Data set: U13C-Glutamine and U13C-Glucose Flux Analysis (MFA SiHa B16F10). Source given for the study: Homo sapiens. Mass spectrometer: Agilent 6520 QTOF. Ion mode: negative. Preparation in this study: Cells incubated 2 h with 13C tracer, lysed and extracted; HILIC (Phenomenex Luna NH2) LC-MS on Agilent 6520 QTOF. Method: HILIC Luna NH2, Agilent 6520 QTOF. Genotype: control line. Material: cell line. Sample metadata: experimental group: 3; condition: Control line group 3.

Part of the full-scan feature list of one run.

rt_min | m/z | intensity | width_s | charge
2.27 | 557.330 | 3.0e3 | 25 | -
2.27 | 695.313 | 1.6e3 | 24 | -
2.27 | 263.095 | 1.6e3 | 4 | -
2.27 | 332.062 | 1.4e3 | 16 | -
2.27 | 451.325 | 1.3e3 | 17 | -
2.27 | 476.349 | 1.3e3 | 7 | -
2.27 | 443.131 | 1.1e3 | 7 | -
2.29 | 392.312 | 2.1e3 | 12 | -
2.29 | 452.354 | 2.0e3 | 27 | -
2.29 | 421.145 | 1.9e3 | 23 | -
2.29 | 437.276 | 1.8e3 | 10 | -
2.29 | 449.175 | 1.2e3 | 33 | -
2.29 | 506.320 | 1.1e3 | 25 | -
2.29 | 261.128 | 1.1e3 | 12 | -
2.30 | 281.249 | 3.6e3 | 26 | -
2.30 | 242.175 | 2.7e3 | 22 | 1
2.30 | 193.060 | 1.9e3 | 10 | -
2.30 | 459.299 | 1.3e3 | 23 | -
2.30 | 628.350 | 1.3e3 | 32 | -
2.30 | 192.071 | 1.2e3 | 10 | -
2.30 | 256.061 | 1.0e3 | 25 | -
2.32 | 217.035 | 2.8e3 | 10 | -
2.32 | 418.327 | 2.4e3 | 10 | -
2.32 | 375.312 | 1.1e3 | 10 | -
2.34 | 168.963 | 1.8e3 | 31 | -
2.34 | 152.931 | 1.8e3 | 21 | -
2.34 | 361.177 | 1.2e3 | 8 | -
2.34 | 256.237 | 1.1e3 | 23 | -
2.35 | 413.196 | 1.7e3 | 22 | -
2.35 | 280.266 | 1.6e3 | 11 | -
2.35 | 451.335 | 1.4e3 | 13 | -
2.35 | 344.170 | 1.3e3 | 17 | -
2.35 | 316.291 | 1.3e3 | 12 | -
2.37 | 315.289 | 2.9e3 | 17 | -
2.37 | 375.307 | 1.4e3 | 14 | -
2.37 | 407.224 | 1.2e3 | 8 | -
2.37 | 410.235 | 1.1e3 | 13 | -
2.39 | 219.175 | 3.6e3 | 24 | -
2.39 | 341.305 | 3.1e3 | 19 | -
2.39 | 186.114 | 1.4e3 | 10 | -
2.39 | 281.104 | 1.3e3 | 17 | -
2.39 | 121.039 | 1.2e3 | 14 | -
2.39 | 279.125 | 1.2e3 | 19 | -
2.39 | 280.263 | 1.1e3 | 18 | -
2.39 | 227.197 | 1.0e3 | 10 | -
2.40 | 199.092 | 2.7e3 | 37 | -
2.40 | 390.316 | 2.3e3 | 20 | -
2.40 | 345.284 | 1.7e3 | 21 | -
2.42 | 150.934 | 2.4e3 | 25 | -
2.42 | 123.012 | 1.8e3 | 21 | -
2.42 | 361.298 | 1.1e3 | 7 | -
2.44 | 253.090 | 1.1e3 | 15 | -
2.45 | 793.310 | 1.7e3 | 18 | 1
2.45 | 247.047 | 1.3e3 | 19 | -
2.45 | 390.811 | 1.0e3 | 26 | -
2.47 | 461.356 | 2.6e3 | 21 | -
2.47 | 193.062 | 1.7e3 | 29 | -
2.49 | 401.326 | 3.7e3 | 21 | 1
2.49 | 343.320 | 2.6e3 | 14 | -
2.49 | 329.286 | 2.1e3 | 19 | -
2.49 | 473.380 | 2.0e3 | 8 | 1
2.49 | 263.100 | 1.4e3 | 7 | -
2.49 | 344.319 | 1.2e3 | 17 | -
2.49 | 794.307 | 1.1e3 | 10 | -
2.49 | 682.573 | 1.0e3 | 27 | -
2.50 | 701.589 | 3.5e3 | 13 | 1
2.50 | 405.302 | 2.6e3 | 22 | 1
2.50 | 403.333 | 2.3e3 | 11 | -
2.50 | 958.971 | 1.1e3 | 90 | -
2.50 | 253.087 | 1.1e3 | 9 | -
2.52 | 359.120 | 2.0e3 | 13 | -
2.52 | 352.855 | 1.3e3 | 24 | -
2.54 | 297.049 | 3.5e3 | 10 | -
2.54 | 149.009 | 3.5e3 | 11 | 1
2.54 | 224.029 | 3.0e3 | 9 | -
2.54 | 479.176 | 2.4e3 | 15 | 1
2.54 | 392.297 | 2.3e3 | 7 | -
2.54 | 225.026 | 2.3e3 | 9 | -
2.54 | 617.481 | 2.3e3 | 13 | -
2.54 | 618.484 | 1.5e3 | 11 | -
2.54 | 715.593 | 1.4e3 | 15 | -
2.54 | 612.364 | 1.2e3 | 15 | -
2.54 | 177.041 | 1.2e3 | 40 | -
2.54 | 453.336 | 1.2e3 | 15 | -
2.54 | 716.598 | 1.1e3 | 14 | -
2.55 | 677.548 | 3.3e3 | 19 | 1
2.55 | 91.022 | 2.6e3 | 10 | -
2.55 | 359.116 | 2.6e3 | 9 | 1
2.55 | 211.128 | 2.5e3 | 11 | -
2.55 | 533.388 | 2.3e3 | 10 | 1
2.55 | 601.238 | 1.7e3 | 8 | -
2.55 | 292.890 | 1.7e3 | 5 | -
2.55 | 388.815 | 1.6e3 | 21 | -
2.55 | 259.058 | 1.3e3 | 17 | -
2.55 | 143.107 | 1.3e3 | 43 | -
2.55 | 298.053 | 1.3e3 | 7 | -
2.55 | 367.242 | 1.3e3 | 15 | -
2.55 | 386.818 | 1.2e3 | 22 | -
2.55 | 303.076 | 1.2e3 | 10 | -
2.55 | 179.066 | 1.1e3 | 4 | -
2.57 | 684.600 | 1.9e3 | 25 | 1
2.57 | 648.627 | 1.5e3 | 12 | 1
2.57 | 354.853 | 1.3e3 | 17 | -
2.57 | 275.106 | 1.2e3 | 9 | -
2.57 | 560.334 | 1.2e3 | 7 | -
2.57 | 262.119 | 1.1e3 | 16 | -
2.57 | 236.176 | 1.1e3 | 10 | -
2.57 | 461.273 | 1.1e3 | 6 | -
2.57 | 182.074 | 1.1e3 | 6 | -
2.59 | 530.302 | 3.8e3 | 19 | 1
2.59 | 212.078 | 2.1e3 | 19 | -
2.59 | 559.336 | 1.8e3 | 18 | -
2.59 | 1041.039 | 1.6e3 | 51 | -
2.59 | 727.992 | 1.1e3 | 15 | -
2.60 | 286.099 | 1.4e3 | 28 | -
2.60 | 457.235 | 1.3e3 | 16 | -
2.60 | 940.001 | 1.0e3 | 21 | -
2.62 | 528.301 | 2.0e3 | 18 | -
2.64 | 121.042 | 1.8e3 | 27 | -
2.64 | 227.086 | 1.6e3 | 29 | -
2.64 | 479.294 | 1.2e3 | 19 | -
2.64 | 635.207 | 1.1e3 | 41 | -
2.64 | 329.095 | 1.1e3 | 5 | -
2.64 | 520.342 | 1.1e3 | 14 | -
2.65 | 578.344 | 3.2e3 | 18 | 1
2.65 | 626.347 | 3.1e3 | 14 | 1
2.65 | 610.400 | 1.9e3 | 18 | -
2.65 | 361.124 | 1.4e3 | 18 | -
2.65 | 539.338 | 1.1e3 | 18 | -
2.67 | 628.359 | 3.8e3 | 16 | 1
2.67 | 567.353 | 3.1e3 | 19 | -
2.67 | 608.389 | 2.6e3 | 15 | 1
2.67 | 264.161 | 1.7e3 | 11 | -
2.67 | 619.349 | 1.5e3 | 13 | 1
2.67 | 668.293 | 1.2e3 | 19 | -
2.67 | 564.354 | 1.1e3 | 17 | -
2.69 | 541.335 | 3.8e3 | 19 | 1
2.69 | 604.351 | 3.6e3 | 15 | 1
2.69 | 598.382 | 2.6e3 | 18 | -
2.69 | 463.286 | 2.3e3 | 15 | -
2.69 | 594.375 | 2.2e3 | 18 | -
2.69 | 538.348 | 2.1e3 | 15 | -
2.69 | 120.039 | 1.7e3 | 72 | -
2.69 | 431.217 | 1.5e3 | 18 | -
2.69 | 522.355 | 1.5e3 | 18 | 1
2.69 | 560.339 | 1.4e3 | 13 | -
2.69 | 592.352 | 1.4e3 | 17 | -
2.69 | 180.018 | 1.2e3 | 12 | -
2.70 | 332.059 | 3.0e3 | 13 | -
2.70 | 494.325 | 2.1e3 | 18 | -
2.70 | 630.347 | 1.4e3 | 15 | -
2.70 | 492.320 | 1.2e3 | 15 | -
2.72 | 618.344 | 3.5e3 | 15 | -
2.72 | 595.374 | 3.0e3 | 21 | -
2.72 | 596.387 | 2.9e3 | 17 | -
2.72 | 616.330 | 2.0e3 | 16 | -
2.72 | 994.936 | 1.1e3 | 16 | -
2.74 | 438.270 | 1.8e3 | 16 | -
2.74 | 334.056 | 1.5e3 | 10 | -
2.74 | 483.131 | 1.5e3 | 18 | -
2.74 | 459.251 | 1.3e3 | 18 | -
2.75 | 489.151 | 2.2e3 | 14 | -
2.75 | 326.033 | 1.3e3 | 38 | -
2.75 | 282.040 | 1.1e3 | 8 | -
2.75 | 325.030 | 1.1e3 | 34 | -
2.77 | 217.035 | 3.1e3 | 25 | -
2.82 | 112.051 | 2.1e3 | 39 | -
2.84 | 361.007 | 2.1e3 | 26 | 1
2.84 | 413.130 | 1.1e3 | 17 | -
2.85 | 282.035 | 1.9e3 | 32 | -
2.85 | 445.190 | 1.3e3 | 11 | -
2.87 | 367.026 | 3.0e3 | 47 | -
2.87 | 283.087 | 1.2e3 | 4 | -
2.90 | 399.116 | 1.8e3 | 36 | -
2.90 | 179.056 | 1.2e3 | 14 | -
2.92 | 285.044 | 1.8e3 | 30 | -
2.92 | 567.195 | 1.4e3 | 10 | -
2.94 | 477.291 | 2.6e3 | 11 | -
2.94 | 670.523 | 1.6e3 | 21 | -
2.94 | 342.111 | 1.3e3 | 27 | -
2.94 | 366.031 | 1.1e3 | 10 | -
2.95 | 473.280 | 2.8e3 | 17 | 1
2.95 | 199.091 | 1.8e3 | 30 | -
2.95 | 433.143 | 1.7e3 | 52 | 1
2.99 | 735.528 | 2.4e3 | 18 | -
2.99 | 255.088 | 1.4e3 | 32 | -
2.99 | 349.238 | 1.2e3 | 11 | -
3.00 | 366.108 | 3.4e3 | 52 | -
3.00 | 734.533 | 2.7e3 | 17 | -
3.00 | 380.148 | 1.3e3 | 14 | -
3.00 | 117.038 | 1.1e3 | 15 | -
3.02 | 395.247 | 2.2e3 | 16 | 1
3.02 | 817.500 | 2.0e3 | 19 | -
3.02 | 439.275 | 1.5e3 | 13 | -
3.02 | 263.096 | 1.5e3 | 21 | -
3.02 | 671.525 | 1.1e3 | 14 | -
3.04 | 351.220 | 3.4e3 | 15 | 1
3.04 | 425.257 | 2.1e3 | 10 | -
3.04 | 348.133 | 1.7e3 | 30 | -
3.04 | 120.987 | 1.7e3 | 58 | -
